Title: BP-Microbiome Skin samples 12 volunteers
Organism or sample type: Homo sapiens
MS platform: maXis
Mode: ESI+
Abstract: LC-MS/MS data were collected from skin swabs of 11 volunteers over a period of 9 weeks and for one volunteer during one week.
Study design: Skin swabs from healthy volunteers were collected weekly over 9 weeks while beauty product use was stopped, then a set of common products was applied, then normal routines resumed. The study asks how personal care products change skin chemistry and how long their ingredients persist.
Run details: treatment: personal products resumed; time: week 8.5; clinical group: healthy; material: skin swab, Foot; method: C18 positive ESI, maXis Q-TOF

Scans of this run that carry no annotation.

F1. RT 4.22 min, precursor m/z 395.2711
mass/charge = 93.069,118.088,151.072,177.082,187.073,194.107,215.138,280.197,295.221,307.130,313.092,354.739,377.217,377.275
Intensity = 70,100,48,61,61,45,52,54,56,45,61,46,48,54

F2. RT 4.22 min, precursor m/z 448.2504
mass/charge = 123.083,125.094,263.099,269.173,297.137,309.165,311.213,329.114,337.096,363.028,368.118,413.221,431.266,446.168
Intensity = 81,78,81,90,72,78,78,93,73,78,75,100,81,72

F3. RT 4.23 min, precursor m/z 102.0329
mass/charge = 84.955,88.020,88.101,91.028,97.030
Intensity = 18,100,8,40,46

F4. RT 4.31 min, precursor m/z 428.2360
mass/charge = 143.083,144.110,167.110,187.095,197.130,213.111,235.070,277.180,343.983,377.198,387.205,393.233,419.845,426.253
Intensity = 93,85,68,72,75,84,92,69,79,71,83,87,100,69

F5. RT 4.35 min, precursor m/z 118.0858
mass/charge = 94.902,118.086
Intensity = 11,100

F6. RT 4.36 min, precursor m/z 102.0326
mass/charge = 79.018,88.022,97.025
Intensity = 100,82,88

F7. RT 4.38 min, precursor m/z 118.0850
mass/charge = 107.518,118.085
Intensity = 15,100

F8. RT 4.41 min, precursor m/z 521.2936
mass/charge = 191.106,193.095,207.069,306.873,313.085,317.246,340.144,346.143,403.214,471.335,480.830,504.314,505.140,507.491
Intensity = 49,49,46,52,50,53,48,44,56,46,63,45,47,100

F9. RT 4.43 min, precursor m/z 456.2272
mass/charge = 109.062,159.118,171.102,189.102,194.096,211.095,220.127,240.126,267.119,329.244,360.903,361.220,418.217,456.229
Intensity = 35,35,35,46,42,50,52,41,36,36,36,41,36,100

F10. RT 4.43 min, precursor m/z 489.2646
mass/charge = 171.120,207.094,231.052,293.145,294.085,331.105,347.235,351.258,392.138,399.185,443.979,449.281,451.259,489.258
Intensity = 83,86,80,80,89,86,98,83,91,86,95,80,85,100

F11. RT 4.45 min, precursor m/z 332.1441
mass/charge = 149.058,151.094,154.093,159.096,178.099,213.050,229.052,231.061,260.166,277.223,288.095,297.243,299.221,322.162
Intensity = 100,29,33,40,27,29,30,28,29,27,29,33,32,40

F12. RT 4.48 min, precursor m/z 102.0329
mass/charge = 79.017,82.660,88.022,90.528,92.590,95.028,99.375,99.513,99.532,99.551
Intensity = 81,19,34,36,42,39,28,40,100,17
